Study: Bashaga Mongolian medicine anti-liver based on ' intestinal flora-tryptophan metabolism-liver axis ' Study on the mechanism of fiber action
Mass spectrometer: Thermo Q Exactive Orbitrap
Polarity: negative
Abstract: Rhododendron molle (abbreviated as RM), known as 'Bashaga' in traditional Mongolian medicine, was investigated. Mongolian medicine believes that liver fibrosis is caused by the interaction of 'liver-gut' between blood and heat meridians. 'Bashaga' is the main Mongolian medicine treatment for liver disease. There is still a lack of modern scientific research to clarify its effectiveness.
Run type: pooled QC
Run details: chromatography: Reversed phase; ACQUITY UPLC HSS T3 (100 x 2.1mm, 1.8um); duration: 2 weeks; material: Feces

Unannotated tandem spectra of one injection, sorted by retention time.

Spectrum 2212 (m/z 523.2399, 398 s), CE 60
mz <- c(78.958, 61.987, 96.959, 285.964, 473.180, 232.190)
RelativeIntensity <- c(100, 89, 38, 18, 17, 15)

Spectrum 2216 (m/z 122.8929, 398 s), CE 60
mz <- c(89.060, 118.452, 58.556, 59.900, 51.326, 51.723)
RelativeIntensity <- c(100, 98, 94, 92, 89, 80)

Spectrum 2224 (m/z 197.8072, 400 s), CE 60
mz <- c(162.838, 160.841, 61.987, 103.919, 104.919, 128.078, 69.880)
RelativeIntensity <- c(100, 33, 18, 4, 2, 2, 2)

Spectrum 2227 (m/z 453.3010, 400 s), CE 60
mz <- c(221.029, 129.134, 154.977, 61.962)
RelativeIntensity <- c(100, 95, 82, 76)

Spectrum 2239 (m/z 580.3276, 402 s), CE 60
mz <- c(116.049, 144.045, 131.036, 146.060, 61.987, 348.931, 425.453, 177.106, 215.919, 373.676, 78.957, 104.899, 56.925)
RelativeIntensity <- c(100, 68, 17, 15, 9, 8, 8, 7, 7, 7, 7, 6, 6)

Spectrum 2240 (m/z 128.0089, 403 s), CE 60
mz <- c(71.224, 80.416, 52.918, 83.359, 51.125, 50.586, 51.539)
RelativeIntensity <- c(100, 91, 85, 81, 75, 73, 71)

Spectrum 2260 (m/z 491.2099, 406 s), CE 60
mz <- c(116.927, 99.924, 103.919, 87.924, 115.919, 61.987, 74.952, 445.205, 78.958, 96.922, 288.225, 102.015, 106.942, 209.233)
RelativeIntensity <- c(100, 100, 28, 27, 23, 19, 13, 9, 7, 5, 5, 5, 5, 5)

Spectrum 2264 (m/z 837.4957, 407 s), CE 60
mz <- c(770.020, 551.384, 520.996, 482.771, 432.432, 92.949)
RelativeIntensity <- c(100, 90, 85, 78, 73, 67)

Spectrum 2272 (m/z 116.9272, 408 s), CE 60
mz <- c(99.924, 116.927, 100.925)
RelativeIntensity <- c(100, 12, 11)

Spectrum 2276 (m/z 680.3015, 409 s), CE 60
mz <- c(99.924, 111.044, 521.024, 306.261, 541.641, 103.871, 85.974, 69.026)
RelativeIntensity <- c(100, 73, 22, 21, 19, 17, 16, 14)

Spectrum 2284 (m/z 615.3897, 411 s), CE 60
mz <- c(417.321, 274.090, 110.070, 172.147, 61.987, 52.951, 209.978)
RelativeIntensity <- c(100, 95, 93, 90, 81, 78, 77)

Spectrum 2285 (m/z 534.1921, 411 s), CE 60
mz <- c(92.343, 61.987, 271.242, 74.587, 415.330, 110.818, 71.274, 61.353, 67.751, 52.573)
RelativeIntensity <- c(100, 21, 19, 18, 18, 17, 15, 14, 14, 13)

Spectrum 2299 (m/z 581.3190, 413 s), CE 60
mz <- c(61.987, 116.049, 144.044, 77.876, 354.727, 55.058)
RelativeIntensity <- c(100, 8, 4, 2, 2, 1)

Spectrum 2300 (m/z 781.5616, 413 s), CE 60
mz <- c(520.736, 607.476, 473.240, 463.727, 357.309, 246.797, 137.035, 179.798)
RelativeIntensity <- c(100, 84, 82, 73, 73, 69, 69, 67)

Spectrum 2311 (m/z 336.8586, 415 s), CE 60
mz <- c(96.959, 85.996, 92.034, 85.113)
RelativeIntensity <- c(100, 88, 81, 77)

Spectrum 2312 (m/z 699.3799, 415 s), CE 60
mz <- c(59.013, 295.742, 422.492, 66.897)
RelativeIntensity <- c(100, 67, 62, 56)

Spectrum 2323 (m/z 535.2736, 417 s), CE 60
mz <- c(96.959, 79.956, 78.957, 95.951, 89.081)
RelativeIntensity <- c(100, 40, 19, 12, 10)

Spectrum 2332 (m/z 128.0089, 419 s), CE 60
mz <- c(92.343, 107.516, 112.058, 79.442, 85.617, 75.530, 50.089, 50.851, 57.354)
RelativeIntensity <- c(100, 77, 72, 71, 64, 64, 59, 58, 55)

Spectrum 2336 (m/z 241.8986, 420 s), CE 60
mz <- c(103.919, 61.987, 104.919)
RelativeIntensity <- c(100, 21, 1)

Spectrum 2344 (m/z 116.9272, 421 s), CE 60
mz <- c(99.924, 116.927, 100.924)
RelativeIntensity <- c(100, 13, 12)

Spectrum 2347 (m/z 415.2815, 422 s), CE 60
mz <- c(87.055, 99.055, 92.051, 177.931, 74.922)
RelativeIntensity <- c(100, 45, 23, 20, 19)

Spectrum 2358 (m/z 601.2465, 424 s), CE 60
mz <- c(486.568, 212.873, 91.953, 120.971)
RelativeIntensity <- c(100, 100, 90, 86)

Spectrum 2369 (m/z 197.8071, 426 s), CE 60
mz <- c(162.838, 160.841, 61.987, 103.919)
RelativeIntensity <- c(100, 34, 10, 3)

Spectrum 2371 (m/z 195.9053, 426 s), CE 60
mz <- c(103.919, 160.841, 61.987, 92.343, 68.523, 110.388, 69.608, 87.684)
RelativeIntensity <- c(100, 76, 23, 3, 2, 2, 1, 1)

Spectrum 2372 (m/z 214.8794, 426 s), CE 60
mz <- c(122.893, 61.987, 144.008, 126.880, 146.091, 182.944, 67.008, 53.911)
RelativeIntensity <- c(100, 59, 29, 2, 2, 2, 1, 1)

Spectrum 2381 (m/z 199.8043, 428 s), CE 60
mz <- c(162.838, 164.835, 61.987, 154.159)
RelativeIntensity <- c(100, 90, 7, 6)

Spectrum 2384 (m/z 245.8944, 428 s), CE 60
mz <- c(61.987, 92.341, 125.725, 199.261, 100.771, 185.857, 106.496, 205.679, 78.087, 139.485, 59.272, 66.654)
RelativeIntensity <- c(100, 4, 3, 3, 3, 3, 3, 3, 3, 3, 2, 2)

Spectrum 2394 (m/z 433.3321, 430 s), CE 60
mz <- c(359.814, 339.285, 81.901, 282.237, 116.116, 130.058)
RelativeIntensity <- c(100, 95, 94, 87, 81, 80)

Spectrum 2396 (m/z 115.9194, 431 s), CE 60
mz <- c(99.924, 115.919, 100.924, 97.930)
RelativeIntensity <- c(100, 9, 3, 1)

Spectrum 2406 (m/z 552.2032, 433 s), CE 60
mz <- c(78.958, 99.924, 62.962, 529.611, 349.986, 95.895, 179.892)
RelativeIntensity <- c(100, 13, 3, 2, 2, 2, 2)

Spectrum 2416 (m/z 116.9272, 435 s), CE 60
mz <- c(99.924, 116.927, 100.924)
RelativeIntensity <- c(100, 13, 13)

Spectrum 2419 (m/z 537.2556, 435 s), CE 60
mz <- c(61.987, 78.958, 96.959, 521.009, 185.007)
RelativeIntensity <- c(100, 92, 12, 9, 5)

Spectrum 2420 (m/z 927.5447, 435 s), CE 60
mz <- c(78.958, 850.431, 262.020, 661.902, 182.827, 69.914, 152.803, 154.881)
RelativeIntensity <- c(100, 6, 5, 5, 4, 4, 4, 4)

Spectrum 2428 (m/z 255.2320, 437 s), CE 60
mz <- c(92.343, 94.277, 52.852, 178.618, 89.245, 53.849, 193.684, 71.594, 62.112, 52.787, 52.728, 54.328)
RelativeIntensity <- c(100, 21, 17, 17, 16, 16, 16, 15, 15, 15, 14, 14)

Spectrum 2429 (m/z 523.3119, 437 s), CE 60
mz <- c(421.769, 439.149, 426.872, 146.940, 78.028)
RelativeIntensity <- c(100, 89, 88, 81, 71)

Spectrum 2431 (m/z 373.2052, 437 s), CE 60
mz <- c(79.956, 110.534, 286.873, 52.196, 66.104, 54.445)
RelativeIntensity <- c(100, 3, 3, 2, 2, 2)

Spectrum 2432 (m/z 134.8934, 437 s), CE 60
mz <- c(99.924, 134.893, 100.925, 97.930, 96.957)
RelativeIntensity <- c(100, 36, 11, 2, 1)

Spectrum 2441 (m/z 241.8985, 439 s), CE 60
mz <- c(103.919, 61.987)
RelativeIntensity <- c(100, 19)

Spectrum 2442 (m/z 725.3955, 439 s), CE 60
mz <- c(59.012, 71.012, 521.044, 168.983, 264.120, 119.015)
RelativeIntensity <- c(100, 95, 80, 74, 68, 63)

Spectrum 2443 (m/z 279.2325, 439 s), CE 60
mz <- c(92.345, 157.230, 104.535, 200.070, 69.404, 74.100, 66.714, 51.290)
RelativeIntensity <- c(100, 94, 93, 91, 81, 80, 69, 66)

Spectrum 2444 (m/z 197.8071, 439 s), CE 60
mz <- c(162.838, 160.841, 61.987, 57.896)
RelativeIntensity <- c(100, 41, 5, 2)

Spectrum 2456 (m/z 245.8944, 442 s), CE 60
mz <- c(61.987, 92.345, 85.463, 116.316, 65.879, 56.565, 54.578, 52.032, 55.199, 50.687, 54.619, 54.229)
RelativeIntensity <- c(100, 4, 3, 3, 3, 3, 2, 2, 2, 2, 2, 2)

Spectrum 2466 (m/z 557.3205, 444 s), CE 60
mz <- c(61.987, 520.973, 478.863, 175.176, 150.100, 356.324)
RelativeIntensity <- c(100, 1, 1, 1, 1, 1)

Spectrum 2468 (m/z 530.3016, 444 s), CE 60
mz <- c(78.958, 465.308, 340.053, 186.117, 131.130)
RelativeIntensity <- c(100, 16, 15, 12, 12)

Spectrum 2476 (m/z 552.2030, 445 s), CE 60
mz <- c(78.958, 92.341, 521.019, 155.435, 518.436, 111.644, 131.358, 89.804, 63.666)
RelativeIntensity <- c(100, 36, 7, 7, 7, 6, 6, 5, 5)

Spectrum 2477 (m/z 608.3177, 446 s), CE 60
mz <- c(92.343, 434.428, 78.957, 260.829, 164.331, 132.590, 52.100, 56.373)
RelativeIntensity <- c(100, 72, 66, 64, 58, 51, 49, 45)

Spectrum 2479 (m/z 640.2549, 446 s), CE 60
mz <- c(78.958, 115.919, 65.973, 144.066)
RelativeIntensity <- c(100, 43, 21, 21)

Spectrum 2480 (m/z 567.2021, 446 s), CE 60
mz <- c(78.957, 487.675, 424.929, 127.155, 486.882)
RelativeIntensity <- c(100, 14, 13, 11, 11)

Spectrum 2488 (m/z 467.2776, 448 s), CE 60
mz <- c(78.958, 96.968, 152.995)
RelativeIntensity <- c(100, 4, 3)

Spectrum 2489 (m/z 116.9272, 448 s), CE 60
mz <- c(99.924, 116.927, 100.924)
RelativeIntensity <- c(100, 13, 11)

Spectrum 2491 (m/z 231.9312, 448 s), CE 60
mz <- c(99.924, 61.987, 159.030, 105.059, 75.089, 197.180)
RelativeIntensity <- c(100, 33, 28, 28, 26, 24)

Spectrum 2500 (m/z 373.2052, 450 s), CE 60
mz <- c(79.956, 343.217, 355.891, 214.238, 107.845)
RelativeIntensity <- c(100, 1, 1, 1, 1)

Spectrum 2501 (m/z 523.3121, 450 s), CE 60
mz <- c(78.958, 79.956, 134.899, 125.880, 83.941)
RelativeIntensity <- c(100, 28, 23, 22, 20)

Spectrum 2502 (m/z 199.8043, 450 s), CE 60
mz <- c(162.838, 164.835, 99.924, 61.987)
RelativeIntensity <- c(100, 77, 22, 12)

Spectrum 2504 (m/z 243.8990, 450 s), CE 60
mz <- c(61.987, 89.924)
RelativeIntensity <- c(100, 1)

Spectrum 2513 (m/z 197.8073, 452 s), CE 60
mz <- c(162.838, 160.841, 61.987, 104.919, 75.104, 71.893, 62.085, 52.987)
RelativeIntensity <- c(100, 33, 21, 4, 3, 3, 2, 2)

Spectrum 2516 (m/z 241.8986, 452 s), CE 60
mz <- c(103.919, 61.987, 95.945, 104.920, 89.957, 236.876)
RelativeIntensity <- c(100, 23, 2, 2, 2, 2)

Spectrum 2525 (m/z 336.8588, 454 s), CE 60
mz <- c(92.344, 87.924, 97.361, 98.260, 151.734, 51.438, 75.895, 60.259, 57.370, 60.235, 55.639)
RelativeIntensity <- c(100, 65, 55, 52, 49, 45, 42, 42, 42, 40, 40)

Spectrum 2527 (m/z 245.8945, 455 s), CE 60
mz <- c(61.987, 63.991, 91.920, 213.946, 52.901)
RelativeIntensity <- c(100, 3, 2, 2, 2)

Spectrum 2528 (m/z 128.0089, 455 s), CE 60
mz <- c(62.243, 83.940, 124.041, 122.965, 88.396, 76.656, 109.390, 70.462, 74.727)
RelativeIntensity <- c(100, 99, 94, 93, 91, 89, 89, 81, 79)

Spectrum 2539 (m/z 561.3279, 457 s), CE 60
mz <- c(92.340, 230.286, 264.471, 214.577, 77.536, 52.194, 126.744, 101.332, 62.487, 62.484)
RelativeIntensity <- c(100, 56, 56, 49, 47, 45, 43, 40, 39, 37)

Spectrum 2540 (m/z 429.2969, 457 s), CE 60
mz <- c(87.055, 99.055, 74.023, 149.970, 104.102, 210.215, 55.995)
RelativeIntensity <- c(100, 40, 23, 19, 17, 16, 13)

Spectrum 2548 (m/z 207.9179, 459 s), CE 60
mz <- c(61.987, 105.362, 77.930, 68.769, 91.575, 69.216, 53.177)
RelativeIntensity <- c(100, 7, 7, 7, 7, 7, 6)

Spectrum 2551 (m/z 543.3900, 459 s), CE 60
mz <- c(420.425, 64.093, 54.033, 150.853)
RelativeIntensity <- c(100, 95, 86, 82)

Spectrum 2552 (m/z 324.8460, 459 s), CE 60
mz <- c(183.012, 79.956, 96.884, 91.997)
RelativeIntensity <- c(100, 82, 81, 79)

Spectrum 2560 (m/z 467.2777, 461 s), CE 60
mz <- c(78.958, 152.995, 96.968)
RelativeIntensity <- c(100, 4, 3)

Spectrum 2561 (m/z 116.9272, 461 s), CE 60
mz <- c(99.924, 116.927, 100.925)
RelativeIntensity <- c(100, 13, 12)

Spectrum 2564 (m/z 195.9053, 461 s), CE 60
mz <- c(160.841, 103.919, 61.987, 161.841, 53.993, 190.978, 118.152)
RelativeIntensity <- c(100, 26, 7, 3, 2, 2, 2)

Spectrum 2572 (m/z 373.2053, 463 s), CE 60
mz <- c(79.956, 92.341, 118.626, 284.420, 148.766, 79.428, 57.356, 56.357, 54.018, 53.274)
RelativeIntensity <- c(100, 4, 3, 3, 3, 3, 2, 2, 2, 2)

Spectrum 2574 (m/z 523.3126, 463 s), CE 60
mz <- c(78.958, 484.124, 137.040, 65.939)
RelativeIntensity <- c(100, 49, 47, 44)

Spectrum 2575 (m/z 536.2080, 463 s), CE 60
mz <- c(78.958, 233.920, 78.084, 197.880, 71.091, 139.144)
RelativeIntensity <- c(100, 6, 6, 6, 5, 5)

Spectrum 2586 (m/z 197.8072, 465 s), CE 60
mz <- c(162.838, 160.841, 61.987, 103.919, 125.111, 64.023, 50.066)
RelativeIntensity <- c(100, 36, 13, 2, 2, 2, 2)

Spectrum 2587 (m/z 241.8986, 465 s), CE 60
mz <- c(103.919, 61.987, 134.893, 147.112)
RelativeIntensity <- c(100, 21, 2, 2)

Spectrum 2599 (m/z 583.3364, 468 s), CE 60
mz <- c(61.987, 317.858, 377.161, 78.957, 528.405, 374.342)
RelativeIntensity <- c(100, 3, 3, 3, 2, 2)

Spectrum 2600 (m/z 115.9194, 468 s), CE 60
mz <- c(99.924, 115.919, 100.924, 97.930)
RelativeIntensity <- c(100, 10, 3, 1)

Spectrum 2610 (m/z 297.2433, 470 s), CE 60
mz <- c(134.893, 297.245, 136.890, 99.924)
RelativeIntensity <- c(100, 39, 35, 26)

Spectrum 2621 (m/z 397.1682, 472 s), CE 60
mz <- c(99.924, 92.346, 92.341, 52.667, 64.330, 344.161, 164.223, 59.804, 63.808, 62.814, 58.430)
RelativeIntensity <- c(100, 33, 30, 28, 28, 26, 22, 22, 22, 20, 20)

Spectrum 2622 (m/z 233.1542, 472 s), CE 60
mz <- c(233.155, 94.887, 91.116, 127.091)
RelativeIntensity <- c(100, 25, 24, 22)

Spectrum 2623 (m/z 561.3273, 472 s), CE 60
mz <- c(438.240, 114.994, 98.023, 103.850, 61.973)
RelativeIntensity <- c(100, 76, 75, 70, 65)

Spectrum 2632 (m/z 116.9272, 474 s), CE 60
mz <- c(99.924, 116.927, 100.924)
RelativeIntensity <- c(100, 14, 12)

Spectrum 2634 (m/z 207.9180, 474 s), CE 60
mz <- c(61.987, 92.344, 53.049, 63.751, 56.529)
RelativeIntensity <- c(100, 45, 11, 10, 9)

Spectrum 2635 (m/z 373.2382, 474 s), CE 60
mz <- c(79.956, 255.242, 338.617, 54.114, 51.370)
RelativeIntensity <- c(100, 43, 42, 35, 31)

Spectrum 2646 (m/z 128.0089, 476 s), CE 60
mz <- c(95.075, 92.340, 97.259, 59.326, 71.790, 64.915, 59.461, 54.629, 54.548)
RelativeIntensity <- c(100, 95, 91, 82, 82, 82, 82, 75, 64)

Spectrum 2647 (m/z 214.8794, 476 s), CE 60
mz <- c(122.893, 144.008, 61.987, 145.010, 123.893)
RelativeIntensity <- c(100, 88, 70, 4, 4)

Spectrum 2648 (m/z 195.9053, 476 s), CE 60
mz <- c(160.841, 103.919, 61.987, 85.882, 108.946, 116.064, 60.947, 53.998)
RelativeIntensity <- c(100, 19, 4, 3, 3, 2, 2, 2)

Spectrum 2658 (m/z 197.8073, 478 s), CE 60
mz <- c(162.838, 160.841, 61.987, 81.060, 57.066, 100.933)
RelativeIntensity <- c(100, 34, 10, 2, 2, 2)

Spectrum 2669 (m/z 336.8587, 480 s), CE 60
mz <- c(92.343, 181.340, 150.052, 289.380, 80.964, 143.286, 55.371, 184.144, 74.628, 53.816, 57.141, 66.796, 102.669)
RelativeIntensity <- c(100, 45, 44, 43, 42, 42, 41, 40, 39, 37, 37, 36, 36)

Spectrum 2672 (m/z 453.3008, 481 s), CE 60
mz <- c(78.957, 340.018, 369.896, 90.030)
RelativeIntensity <- c(100, 23, 20, 18)

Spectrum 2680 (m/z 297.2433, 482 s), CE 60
mz <- c(297.242, 243.902, 81.936, 156.040)
RelativeIntensity <- c(100, 73, 66, 65)

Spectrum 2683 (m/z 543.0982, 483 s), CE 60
mz <- c(92.345, 305.280, 140.443, 61.139, 66.443, 149.594, 143.656, 52.331)
RelativeIntensity <- c(100, 51, 48, 47, 47, 46, 45, 36)

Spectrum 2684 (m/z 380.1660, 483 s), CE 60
mz <- c(99.924, 375.672, 256.732, 88.865, 211.858, 60.019)
RelativeIntensity <- c(100, 18, 14, 13, 12, 10)
